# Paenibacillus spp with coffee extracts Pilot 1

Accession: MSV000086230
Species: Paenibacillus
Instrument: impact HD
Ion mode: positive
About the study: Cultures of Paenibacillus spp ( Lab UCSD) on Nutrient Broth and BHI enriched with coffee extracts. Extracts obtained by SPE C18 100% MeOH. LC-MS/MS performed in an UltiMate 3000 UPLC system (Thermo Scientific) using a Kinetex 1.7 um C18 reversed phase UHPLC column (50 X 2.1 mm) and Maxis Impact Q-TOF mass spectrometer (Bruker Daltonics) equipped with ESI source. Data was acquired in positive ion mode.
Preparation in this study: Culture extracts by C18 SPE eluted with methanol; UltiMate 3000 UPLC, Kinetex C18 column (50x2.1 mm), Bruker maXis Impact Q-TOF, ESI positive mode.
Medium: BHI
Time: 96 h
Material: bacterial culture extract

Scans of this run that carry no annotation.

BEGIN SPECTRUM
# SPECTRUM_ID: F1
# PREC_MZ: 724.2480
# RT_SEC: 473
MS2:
685.4370|1000
686.4401|381
687.4431|75
709.4863|35
709.7349|35
709.9883|41
720.7422|67
720.9962|80
721.2488|54
724.2452|112
END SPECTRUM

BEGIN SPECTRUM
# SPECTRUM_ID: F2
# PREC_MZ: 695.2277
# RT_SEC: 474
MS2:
228.9629|32
268.9808|29
680.4637|56
680.7164|64
680.9648|56
691.7242|140
691.9736|79
692.2236|77
692.4742|62
695.2280|1000
END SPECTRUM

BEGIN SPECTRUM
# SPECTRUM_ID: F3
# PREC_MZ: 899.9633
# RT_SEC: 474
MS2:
117.0560|25
254.9627|27
438.2780|34
496.3354|30
859.5921|29
880.2839|41
880.6109|42
880.9525|27
881.2816|29
899.9624|1000
END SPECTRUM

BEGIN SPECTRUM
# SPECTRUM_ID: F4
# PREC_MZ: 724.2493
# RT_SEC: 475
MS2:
680.7163|40
685.4386|1000
686.4428|385
687.4460|73
709.4854|35
709.7363|44
720.7465|82
720.9923|63
721.2458|48
724.2476|133
END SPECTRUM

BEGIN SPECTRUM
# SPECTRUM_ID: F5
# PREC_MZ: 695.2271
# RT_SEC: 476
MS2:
186.9716|39
680.4669|34
680.7139|88
680.9615|47
681.2172|32
691.7269|93
691.9740|103
692.2253|85
692.4723|45
695.2270|1000
END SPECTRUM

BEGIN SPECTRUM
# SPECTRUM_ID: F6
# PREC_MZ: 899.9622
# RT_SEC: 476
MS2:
409.2561|28
496.3246|46
525.3420|30
816.0548|28
880.2829|34
880.6158|50
880.9476|44
881.2769|35
897.5923|35
899.9630|1000
END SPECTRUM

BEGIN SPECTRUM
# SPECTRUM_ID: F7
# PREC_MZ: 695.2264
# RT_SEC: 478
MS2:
186.9695|36
268.9814|33
680.4607|38
680.7111|63
680.9675|57
691.4665|34
691.7228|142
691.9713|119
692.2269|102
695.2264|1000
END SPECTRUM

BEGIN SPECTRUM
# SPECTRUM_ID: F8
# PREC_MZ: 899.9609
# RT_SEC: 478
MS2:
467.3004|33
525.3468|26
554.8730|27
583.8902|27
612.4136|37
612.9132|33
880.2798|44
880.6141|74
880.9509|28
899.9600|1000
END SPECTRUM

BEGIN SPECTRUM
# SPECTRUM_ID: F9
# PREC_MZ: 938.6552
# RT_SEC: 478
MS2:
880.2753|165
880.6128|280
880.9492|160
881.2933|106
918.9744|253
919.3104|287
919.6414|365
919.9828|171
920.3080|98
938.6548|1000
END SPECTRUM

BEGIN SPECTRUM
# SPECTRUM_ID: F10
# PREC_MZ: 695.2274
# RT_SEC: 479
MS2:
186.9700|35
680.4653|82
680.7148|111
680.9705|100
681.2109|36
691.7225|128
691.9754|100
692.2216|78
692.4779|60
695.2275|1000
END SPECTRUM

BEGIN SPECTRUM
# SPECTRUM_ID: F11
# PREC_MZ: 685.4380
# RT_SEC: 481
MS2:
104.9559|8
186.9686|11
268.9849|6
519.2591|30
520.2606|6
683.4320|6
685.4374|1000
END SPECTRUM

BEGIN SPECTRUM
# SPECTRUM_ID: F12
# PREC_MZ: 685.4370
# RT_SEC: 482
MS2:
104.9554|6
186.9697|14
268.9786|6
519.2540|20
520.2610|8
685.4365|1000
END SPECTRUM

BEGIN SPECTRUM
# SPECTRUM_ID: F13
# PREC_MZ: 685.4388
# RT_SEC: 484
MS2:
186.9693|7
519.2609|22
520.2642|8
683.4337|6
685.4383|1000
END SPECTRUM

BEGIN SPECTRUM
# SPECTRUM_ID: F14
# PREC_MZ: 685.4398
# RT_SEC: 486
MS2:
104.9541|6
186.9713|15
196.9681|6
268.9839|5
519.2567|18
520.2620|8
685.4393|1000
END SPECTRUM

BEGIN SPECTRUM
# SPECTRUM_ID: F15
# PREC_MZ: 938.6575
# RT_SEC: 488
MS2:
268.9808|109
467.3029|96
880.2872|99
880.6081|93
914.6353|100
918.9752|188
919.3068|381
919.6435|322
919.9777|151
938.6590|1000
END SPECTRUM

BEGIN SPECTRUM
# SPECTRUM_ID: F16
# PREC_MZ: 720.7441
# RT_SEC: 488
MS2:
186.9717|40
680.4625|66
680.7174|112
680.9722|90
681.2112|46
685.4385|1000
717.2415|164
717.4961|220
717.7408|111
720.7435|334
END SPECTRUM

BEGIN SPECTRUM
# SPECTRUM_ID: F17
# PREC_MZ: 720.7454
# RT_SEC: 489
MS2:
186.9724|47
680.4663|110
680.7177|140
685.4371|1000
706.2314|46
709.4871|51
717.2411|117
717.4902|143
717.7436|110
720.7411|374
END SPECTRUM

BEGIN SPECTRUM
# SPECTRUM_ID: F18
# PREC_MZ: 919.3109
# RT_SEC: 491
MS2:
172.9517|50
186.9702|116
254.9641|109
467.3051|43
899.6233|202
899.9634|346
900.2975|213
900.6268|134
915.3163|42
919.3102|1000
END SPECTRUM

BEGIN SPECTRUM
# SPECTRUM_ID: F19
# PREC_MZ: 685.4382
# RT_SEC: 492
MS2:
685.4380|1000
END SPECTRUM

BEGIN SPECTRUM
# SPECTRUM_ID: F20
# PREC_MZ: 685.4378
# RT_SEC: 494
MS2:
685.4376|1000
END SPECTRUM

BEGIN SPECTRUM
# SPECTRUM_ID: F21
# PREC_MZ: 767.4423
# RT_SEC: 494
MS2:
102.0903|74
685.4377|1000
686.4402|498
687.4434|117
688.4471|25
724.2472|42
724.4915|21
764.5175|22
764.7697|44
765.0240|24
END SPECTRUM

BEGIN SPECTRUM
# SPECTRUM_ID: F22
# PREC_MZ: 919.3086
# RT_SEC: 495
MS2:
172.9541|167
186.9705|250
254.9644|387
685.4396|95
686.4387|92
899.6246|223
899.9647|312
900.2960|258
900.6329|88
919.3104|1000
END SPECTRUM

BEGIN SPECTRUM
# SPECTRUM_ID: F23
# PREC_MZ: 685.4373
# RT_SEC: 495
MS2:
685.4366|1000
END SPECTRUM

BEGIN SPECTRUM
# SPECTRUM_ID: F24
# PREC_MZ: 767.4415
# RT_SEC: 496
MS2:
102.0904|69
104.9547|17
685.4373|1000
686.4390|497
687.4429|130
688.4492|17
720.9937|16
724.2423|17
764.7720|20
765.0236|21
END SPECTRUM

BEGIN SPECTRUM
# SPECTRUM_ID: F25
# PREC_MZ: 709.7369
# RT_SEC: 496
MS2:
495.2615|300
551.3248|448
552.3322|164
607.3900|589
608.3929|206
663.4527|616
664.4559|248
695.4751|103
706.4789|115
709.7350|1000
END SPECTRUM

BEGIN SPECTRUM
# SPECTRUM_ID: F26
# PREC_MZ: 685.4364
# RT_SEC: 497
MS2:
685.4362|1000
END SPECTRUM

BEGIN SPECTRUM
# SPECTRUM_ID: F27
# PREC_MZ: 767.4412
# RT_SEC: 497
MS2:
102.0903|80
104.9540|14
685.4366|1000
686.4390|505
687.4418|113
688.4487|15
703.4402|14
724.2461|25
764.7720|29
765.0152|25
END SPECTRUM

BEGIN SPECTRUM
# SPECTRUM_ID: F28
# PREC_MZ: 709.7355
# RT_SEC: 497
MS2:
495.2606|287
551.3265|519
552.3278|145
607.3894|550
608.3904|230
663.4529|541
664.4576|240
695.2208|90
706.2319|96
709.7343|1000
END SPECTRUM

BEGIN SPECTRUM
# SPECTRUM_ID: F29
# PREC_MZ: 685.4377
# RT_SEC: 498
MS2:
685.4373|1000
END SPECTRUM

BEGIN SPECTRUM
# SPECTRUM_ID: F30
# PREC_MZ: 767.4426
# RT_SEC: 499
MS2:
102.0905|74
104.9557|14
685.4374|1000
686.4403|524
687.4445|129
688.4500|20
724.2399|15
764.5215|14
764.7729|14
765.0205|14
END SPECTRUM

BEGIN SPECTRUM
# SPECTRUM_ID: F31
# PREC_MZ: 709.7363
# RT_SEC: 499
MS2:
495.2620|261
496.2656|96
551.3262|458
552.3295|150
607.3904|611
608.3959|194
663.4539|722
664.4583|236
706.4821|102
709.7354|1000
END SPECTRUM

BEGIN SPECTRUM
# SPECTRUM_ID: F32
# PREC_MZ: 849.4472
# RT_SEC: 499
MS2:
104.9552|37
186.9700|32
685.4377|1000
686.4404|512
687.4462|108
688.4485|20
703.4518|11
END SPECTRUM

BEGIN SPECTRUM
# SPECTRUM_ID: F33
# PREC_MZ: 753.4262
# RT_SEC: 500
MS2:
88.0721|66
685.4372|1000
686.4399|511
687.4443|113
688.4506|20
703.4525|16
709.4843|23
709.7378|29
709.9901|38
735.5111|11
END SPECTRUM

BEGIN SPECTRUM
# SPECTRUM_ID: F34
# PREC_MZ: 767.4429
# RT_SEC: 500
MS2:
102.0905|66
104.9548|17
685.4373|1000
686.4401|476
687.4439|118
688.4467|14
724.2455|16
764.5157|12
764.7724|13
765.0210|12
END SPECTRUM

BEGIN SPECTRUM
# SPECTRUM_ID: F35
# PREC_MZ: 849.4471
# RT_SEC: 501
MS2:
104.9546|33
186.9707|47
685.4374|1000
686.4404|490
687.4449|104
688.4485|19
703.4438|14
END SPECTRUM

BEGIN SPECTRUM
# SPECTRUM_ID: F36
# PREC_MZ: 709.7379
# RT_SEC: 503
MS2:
495.2628|371
496.2623|91
551.3264|585
552.3323|178
607.3921|738
608.3969|235
663.4570|682
664.4591|300
706.4879|94
709.7384|1000
END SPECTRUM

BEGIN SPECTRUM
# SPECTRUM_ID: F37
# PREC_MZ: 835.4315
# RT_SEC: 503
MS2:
172.9521|11
173.0509|17
175.0082|16
176.0403|11
176.9872|16
685.4377|1000
686.4401|550
687.4442|133
688.4413|16
704.4525|10
END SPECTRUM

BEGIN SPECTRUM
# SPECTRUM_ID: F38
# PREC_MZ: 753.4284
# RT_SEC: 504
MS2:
88.0717|44
685.4384|1000
686.4413|482
687.4448|104
688.4457|22
709.7380|16
709.9901|14
710.2399|10
END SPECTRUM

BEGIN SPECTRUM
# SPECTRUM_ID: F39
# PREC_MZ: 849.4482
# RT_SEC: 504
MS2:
104.9551|30
186.9708|32
685.4382|1000
686.4427|469
687.4460|131
688.4492|11
703.4438|15
END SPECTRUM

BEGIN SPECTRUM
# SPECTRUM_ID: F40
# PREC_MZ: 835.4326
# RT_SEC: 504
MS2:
104.9568|15
172.9526|15
173.0506|18
175.0069|16
176.0380|21
685.4377|1000
686.4407|497
687.4465|107
688.4459|20
703.4501|15
END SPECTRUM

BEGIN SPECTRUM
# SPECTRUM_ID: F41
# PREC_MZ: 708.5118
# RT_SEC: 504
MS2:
495.2626|404
551.3273|694
552.3309|282
607.3921|914
608.3962|372
663.4544|1000
664.4567|478
705.9787|142
706.2335|200
706.4852|213
END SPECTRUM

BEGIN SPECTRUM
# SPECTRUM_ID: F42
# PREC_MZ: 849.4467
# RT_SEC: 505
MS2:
104.9555|31
186.9702|32
685.4376|1000
686.4411|481
687.4457|109
688.4449|19
703.4492|13
END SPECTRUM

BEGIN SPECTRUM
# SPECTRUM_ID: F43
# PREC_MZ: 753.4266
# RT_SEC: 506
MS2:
88.0718|53
685.4390|1000
686.4425|497
687.4460|131
688.4446|21
709.4888|19
709.7397|28
709.9829|15
710.2338|14
710.4901|20
END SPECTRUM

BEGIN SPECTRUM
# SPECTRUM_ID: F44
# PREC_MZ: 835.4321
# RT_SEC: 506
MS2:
104.9546|10
172.9533|12
173.0503|23
175.0072|17
176.9869|10
685.4371|1000
686.4417|488
687.4433|107
688.4453|23
END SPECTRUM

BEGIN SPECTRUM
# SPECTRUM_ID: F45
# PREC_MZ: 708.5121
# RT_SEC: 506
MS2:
495.2639|325
551.3276|593
552.3302|232
607.3891|783
608.3931|385
663.4550|1000
664.4606|429
705.9839|129
706.2295|192
706.4852|205
END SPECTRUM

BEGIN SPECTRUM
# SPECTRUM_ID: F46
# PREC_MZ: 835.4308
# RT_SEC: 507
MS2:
104.9549|12
172.9533|11
173.0494|27
175.0082|16
176.0382|16
176.9886|12
685.4373|1000
686.4417|488
687.4463|121
703.4517|18
END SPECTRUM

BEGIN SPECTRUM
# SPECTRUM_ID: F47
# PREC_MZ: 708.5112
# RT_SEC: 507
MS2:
495.2611|431
551.3266|667
552.3304|286
607.3907|1000
608.3929|528
663.4540|932
664.4570|426
705.9808|294
706.2299|279
706.4866|341
END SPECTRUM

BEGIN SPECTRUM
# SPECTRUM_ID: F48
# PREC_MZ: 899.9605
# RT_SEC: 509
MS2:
104.9550|27
172.9539|49
240.9459|47
496.3279|40
525.8501|26
554.3734|32
583.3908|27
641.4380|23
685.4355|39
899.9604|1000
END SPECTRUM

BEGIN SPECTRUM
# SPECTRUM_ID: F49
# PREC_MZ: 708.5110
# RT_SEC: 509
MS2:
495.2615|438
551.3260|855
552.3318|356
607.3917|998
608.3958|495
663.4557|1000
664.4532|517
706.2334|584
706.4805|430
706.7295|305
END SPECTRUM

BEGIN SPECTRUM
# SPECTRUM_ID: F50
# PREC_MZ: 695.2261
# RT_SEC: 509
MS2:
186.9713|39
409.2611|36
680.4608|117
680.7121|114
680.9634|85
681.2197|64
691.7245|53
691.9711|128
692.2264|45
695.2264|1000
END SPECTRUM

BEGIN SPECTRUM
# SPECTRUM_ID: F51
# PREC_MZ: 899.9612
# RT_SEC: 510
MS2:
172.9534|60
351.2104|29
496.3173|34
525.3472|61
612.4127|35
699.4733|33
856.0816|38
897.3428|31
897.8459|30
899.9619|1000
END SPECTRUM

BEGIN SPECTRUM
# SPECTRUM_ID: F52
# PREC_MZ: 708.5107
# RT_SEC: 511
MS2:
495.2615|288
551.3273|790
552.3312|363
607.3909|941
608.3942|505
663.4571|922
664.4608|610
705.9816|744
706.2343|1000
706.4841|577
END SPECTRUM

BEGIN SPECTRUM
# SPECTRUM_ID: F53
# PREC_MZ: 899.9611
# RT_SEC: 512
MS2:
172.9522|29
409.2591|30
438.2774|37
467.3012|40
496.3264|34
554.3731|41
554.8763|27
583.3958|27
856.3334|24
899.9612|1000
END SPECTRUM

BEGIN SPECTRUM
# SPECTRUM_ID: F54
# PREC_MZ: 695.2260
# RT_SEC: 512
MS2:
186.9689|68
525.3425|41
583.3954|44
680.4590|70
680.7120|117
680.9616|62
681.2151|56
691.9744|54
692.2203|42
695.2256|1000
END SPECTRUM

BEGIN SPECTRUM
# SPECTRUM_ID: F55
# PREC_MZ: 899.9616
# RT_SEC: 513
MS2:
172.9544|26
215.1222|27
409.2577|49
467.3024|26
496.3221|35
525.3453|51
554.3699|28
612.4164|29
856.0695|26
899.9628|1000
END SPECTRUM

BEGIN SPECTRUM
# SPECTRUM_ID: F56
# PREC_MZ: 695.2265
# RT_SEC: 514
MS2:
186.9702|51
438.2780|41
554.3715|41
680.4680|48
680.7128|112
680.9603|108
681.2246|40
691.7206|54
692.2212|47
695.2267|1000
END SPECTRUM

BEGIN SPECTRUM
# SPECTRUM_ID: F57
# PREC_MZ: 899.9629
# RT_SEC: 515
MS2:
240.9468|37
409.2545|39
467.3030|33
525.3459|43
554.3647|54
583.8912|26
612.4080|31
670.4602|27
897.3369|31
899.9592|1000
END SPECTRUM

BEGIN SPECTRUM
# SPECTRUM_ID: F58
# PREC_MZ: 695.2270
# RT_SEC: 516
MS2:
186.9689|54
409.2531|66
559.5146|89
583.3917|52
680.4603|112
680.7134|91
680.9617|58
691.9632|56
692.4691|52
695.2240|1000
END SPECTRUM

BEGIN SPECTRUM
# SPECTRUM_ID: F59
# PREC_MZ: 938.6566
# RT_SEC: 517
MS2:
525.3470|43
641.4336|45
641.9444|45
757.5121|45
918.9777|81
919.3062|137
919.6446|88
934.6716|52
934.9926|42
938.6573|1000
END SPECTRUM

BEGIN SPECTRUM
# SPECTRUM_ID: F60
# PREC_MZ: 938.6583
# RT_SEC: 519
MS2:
99.0424|89
438.7850|48
612.4080|51
685.4380|59
899.9551|63
918.9706|66
919.3089|160
919.6478|95
919.9871|97
938.6552|1000
END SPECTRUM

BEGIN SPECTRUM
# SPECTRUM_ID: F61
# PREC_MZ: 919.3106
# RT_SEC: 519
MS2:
186.9691|62
254.9643|52
641.9298|55
874.0917|49
899.6215|179
899.9676|328
900.2969|244
900.6219|66
900.9624|53
919.3102|1000
END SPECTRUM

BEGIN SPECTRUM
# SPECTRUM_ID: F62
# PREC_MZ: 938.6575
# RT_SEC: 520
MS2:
438.2822|64
467.3032|62
496.3232|58
554.3681|50
641.4387|64
918.9717|88
919.3051|149
919.6406|120
919.9861|43
938.6589|1000
END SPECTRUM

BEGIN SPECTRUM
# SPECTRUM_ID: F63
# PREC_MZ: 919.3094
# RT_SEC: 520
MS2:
254.9643|82
525.3463|67
554.3691|92
670.4505|50
899.6295|216
899.9677|257
900.2988|202
900.6368|105
900.9577|68
919.3073|1000
END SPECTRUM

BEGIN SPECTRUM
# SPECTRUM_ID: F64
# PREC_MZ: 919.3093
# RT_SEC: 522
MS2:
186.9704|55
254.9664|53
438.7827|48
467.3046|66
554.3625|50
899.6298|236
899.9618|237
900.2969|135
900.6263|117
919.3080|1000
END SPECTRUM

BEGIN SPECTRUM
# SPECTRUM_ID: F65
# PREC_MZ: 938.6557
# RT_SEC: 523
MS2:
467.3022|40
496.3228|51
554.3712|42
612.4079|40
918.9723|91
919.3016|91
919.6427|107
919.9750|39
934.9807|40
938.6540|1000
END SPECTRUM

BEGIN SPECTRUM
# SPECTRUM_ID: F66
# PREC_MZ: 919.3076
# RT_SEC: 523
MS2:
254.9625|69
438.2787|58
467.3029|45
496.3245|44
583.3917|56
899.6285|140
899.9539|261
900.2892|125
900.6337|69
919.3057|1000
END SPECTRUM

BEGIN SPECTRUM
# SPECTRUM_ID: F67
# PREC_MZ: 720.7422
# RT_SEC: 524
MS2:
559.5148|36
680.7205|32
685.4365|1000
709.4857|65
709.7281|37
717.2365|89
717.4847|81
717.7379|59
717.9853|34
720.7426|199
END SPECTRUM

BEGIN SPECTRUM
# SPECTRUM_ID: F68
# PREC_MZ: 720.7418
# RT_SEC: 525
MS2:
559.5131|48
680.4626|53
685.4371|1000
706.2340|40
709.4894|33
709.7366|41
717.2353|89
717.4875|90
717.7418|47
720.7424|188
END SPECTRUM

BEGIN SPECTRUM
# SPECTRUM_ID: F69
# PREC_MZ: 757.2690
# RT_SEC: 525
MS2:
685.4401|308
686.4377|754
687.4443|249
709.7322|262
709.9834|285
710.2362|335
753.7623|420
754.0128|478
754.2637|355
757.2687|1000
END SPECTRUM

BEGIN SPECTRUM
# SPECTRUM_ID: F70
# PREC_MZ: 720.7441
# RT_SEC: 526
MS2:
559.5118|40
680.7202|33
680.9692|52
685.4379|1000
709.4804|40
717.2420|97
717.4862|97
717.7443|58
717.9904|51
720.7446|244
END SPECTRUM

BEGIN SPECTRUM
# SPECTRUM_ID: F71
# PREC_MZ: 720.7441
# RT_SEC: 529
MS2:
559.5134|52
612.4108|30
680.4709|32
685.4367|1000
686.4396|43
709.7340|42
717.2381|99
717.4957|84
717.7403|76
720.7451|220
END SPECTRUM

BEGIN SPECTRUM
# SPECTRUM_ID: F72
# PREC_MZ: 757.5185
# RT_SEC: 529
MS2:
686.4388|739
709.7397|495
709.9859|304
710.2382|289
738.7603|198
753.7595|215
754.0175|512
754.2700|420
754.5138|231
757.5152|1000
END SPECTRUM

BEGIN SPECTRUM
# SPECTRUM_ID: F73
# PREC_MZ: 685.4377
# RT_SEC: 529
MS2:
519.2545|5
685.4370|1000
END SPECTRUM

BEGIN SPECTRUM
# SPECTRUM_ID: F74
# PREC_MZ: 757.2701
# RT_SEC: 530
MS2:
686.4420|628
687.4425|267
709.4838|249
709.7358|262
709.9857|541
710.2378|356
753.7626|581
754.0186|615
754.2648|491
757.2677|1000
END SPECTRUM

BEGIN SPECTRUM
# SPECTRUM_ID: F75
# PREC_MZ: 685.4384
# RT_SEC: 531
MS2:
685.4377|1000
END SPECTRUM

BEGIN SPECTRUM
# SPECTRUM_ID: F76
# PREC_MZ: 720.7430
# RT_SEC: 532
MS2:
680.4624|27
680.7150|31
680.9670|34
685.4371|1000
706.2442|29
709.7304|32
717.2336|69
717.4856|57
717.7410|47
720.7449|252
END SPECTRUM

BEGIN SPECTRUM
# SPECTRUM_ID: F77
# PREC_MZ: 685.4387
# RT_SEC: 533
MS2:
685.4380|1000
END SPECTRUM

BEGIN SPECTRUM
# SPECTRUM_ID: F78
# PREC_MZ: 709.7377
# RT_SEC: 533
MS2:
438.2824|33
551.3303|40
607.3901|89
663.4564|68
695.4743|40
706.2350|92
706.4852|94
706.7340|67
706.9884|37
709.7373|1000
END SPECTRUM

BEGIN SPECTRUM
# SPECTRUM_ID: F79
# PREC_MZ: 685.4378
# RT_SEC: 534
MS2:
519.2577|6
685.4376|1000
END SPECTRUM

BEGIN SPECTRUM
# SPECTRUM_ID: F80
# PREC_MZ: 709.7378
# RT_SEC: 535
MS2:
495.2672|36
551.3257|55
607.3920|47
663.4595|53
694.9759|35
695.2236|52
706.2368|114
706.4839|110
706.7355|64
709.7361|1000
END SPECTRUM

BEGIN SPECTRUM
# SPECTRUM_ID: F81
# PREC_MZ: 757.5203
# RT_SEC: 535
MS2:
686.4433|474
709.4876|282
709.7360|327
709.9811|249
738.5068|202
738.7585|168
754.0163|476
754.2672|374
754.5118|168
757.5171|1000
END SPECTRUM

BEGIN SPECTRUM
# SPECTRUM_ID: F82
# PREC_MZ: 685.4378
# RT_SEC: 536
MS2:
685.4376|1000
END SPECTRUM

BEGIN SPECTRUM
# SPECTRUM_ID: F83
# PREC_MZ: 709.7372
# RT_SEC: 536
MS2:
551.3236|56
607.3883|42
663.4589|41
695.2263|44
695.4774|45
706.2337|110
706.4843|110
706.7323|73
706.9854|34
709.7363|1000
END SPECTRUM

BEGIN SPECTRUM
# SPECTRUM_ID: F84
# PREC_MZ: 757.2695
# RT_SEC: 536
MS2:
686.4413|470
709.4845|393
709.7422|348
709.9843|344
710.2382|292
738.7560|307
753.7679|590
754.0134|517
754.2689|245
757.2678|1000
END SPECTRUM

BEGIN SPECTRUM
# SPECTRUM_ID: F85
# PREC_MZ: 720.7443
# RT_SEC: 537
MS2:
467.3023|41
525.3503|37
641.4314|36
680.9733|37
685.4395|1000
709.7416|34
717.2354|78
717.4934|48
717.7448|68
720.7433|248
END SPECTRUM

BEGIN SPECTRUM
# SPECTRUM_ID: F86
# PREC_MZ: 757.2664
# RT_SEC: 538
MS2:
686.4443|631
709.7372|249
709.9926|283
710.2382|271
710.4874|251
738.7589|225
753.7639|438
754.0152|598
754.2641|392
757.2684|1000
END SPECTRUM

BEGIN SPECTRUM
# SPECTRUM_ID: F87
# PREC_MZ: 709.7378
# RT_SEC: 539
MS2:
551.3244|29
607.3901|42
663.4558|39
694.9758|45
695.2256|55
695.4783|53
706.2330|88
706.4842|103
706.7339|76
709.7367|1000
END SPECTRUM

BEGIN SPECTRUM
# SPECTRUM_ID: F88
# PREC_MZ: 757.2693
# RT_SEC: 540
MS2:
686.4432|530
709.7374|391
709.9830|438
710.2388|314
738.7638|332
739.0071|251
753.7626|475
754.0151|502
754.2641|323
757.2699|1000
END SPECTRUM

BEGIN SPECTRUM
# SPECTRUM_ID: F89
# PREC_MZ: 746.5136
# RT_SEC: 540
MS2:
709.4847|436
709.7345|820
709.9861|525
710.2400|292
724.2461|449
724.5015|363
742.7580|283
743.0022|359
743.2551|479
746.5123|1000
END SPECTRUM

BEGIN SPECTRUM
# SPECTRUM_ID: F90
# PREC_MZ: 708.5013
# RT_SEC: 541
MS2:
551.3245|185
607.3926|223
663.4578|224
694.9795|184
695.2286|303
705.9830|696
706.2331|1000
706.4839|604
706.7341|449
706.9873|381
END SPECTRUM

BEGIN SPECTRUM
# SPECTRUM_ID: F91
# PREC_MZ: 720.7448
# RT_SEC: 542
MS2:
680.7109|48
685.4382|1000
706.2289|57
706.4826|76
709.4844|59
709.7352|54
717.2383|94
717.4908|66
717.7431|59
720.7411|287
END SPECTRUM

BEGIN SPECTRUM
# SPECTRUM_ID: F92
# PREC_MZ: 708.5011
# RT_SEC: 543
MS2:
551.3240|196
607.3924|173
663.4579|224
695.2292|221
695.4780|184
705.9843|565
706.2334|1000
706.4838|966
706.7356|571
706.9827|207
END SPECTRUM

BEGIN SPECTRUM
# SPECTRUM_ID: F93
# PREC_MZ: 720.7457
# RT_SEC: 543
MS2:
415.9334|48
685.4387|1000
706.2292|46
706.4797|47
709.4904|94
709.9892|62
717.2416|83
717.4939|85
717.7394|66
720.7422|366
END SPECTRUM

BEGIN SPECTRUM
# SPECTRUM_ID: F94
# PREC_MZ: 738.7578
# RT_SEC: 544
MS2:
694.9778|362
695.2242|719
695.4772|458
723.9993|423
724.2507|392
724.7534|364
735.2554|824
735.5044|960
735.7577|715
738.7583|1000
END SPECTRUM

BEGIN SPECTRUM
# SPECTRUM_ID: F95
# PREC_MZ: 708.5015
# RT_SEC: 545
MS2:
607.3835|153
663.4543|194
694.9764|228
695.2228|280
695.4790|320
705.9812|632
706.2338|1000
706.4844|903
706.7311|351
706.9836|273
END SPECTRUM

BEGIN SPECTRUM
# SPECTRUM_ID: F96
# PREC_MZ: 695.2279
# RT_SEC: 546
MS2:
186.9706|46
380.2372|21
438.2788|22
447.2802|21
467.3048|31
680.4650|22
680.9668|29
681.2172|30
693.4683|26
695.2271|1000
END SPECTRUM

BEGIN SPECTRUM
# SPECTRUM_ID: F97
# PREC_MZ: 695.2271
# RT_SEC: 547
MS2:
228.9623|32
266.8775|22
409.2577|28
525.3591|19
583.3984|19
680.4673|29
680.7201|24
680.9615|34
692.6620|33
695.2266|1000
END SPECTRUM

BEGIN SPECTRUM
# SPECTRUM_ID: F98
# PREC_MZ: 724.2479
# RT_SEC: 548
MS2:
685.4386|1000
686.4419|400
687.4439|74
709.4838|104
709.7377|157
709.9888|140
720.7476|80
720.9941|86
721.2460|71
724.2468|365
END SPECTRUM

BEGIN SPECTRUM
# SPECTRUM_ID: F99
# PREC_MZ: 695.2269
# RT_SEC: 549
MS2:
186.9702|43
254.9644|26
268.9894|20
371.2349|30
409.2550|29
438.2834|38
680.7117|26
680.9650|21
681.2219|22
695.2254|1000
END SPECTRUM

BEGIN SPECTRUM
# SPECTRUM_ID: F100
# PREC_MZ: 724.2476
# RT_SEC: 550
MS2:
685.4367|1000
686.4418|429
687.4464|63
709.4829|100
709.7373|177
709.9885|130
720.7426|122
720.9966|128
721.2446|72
724.2482|453
END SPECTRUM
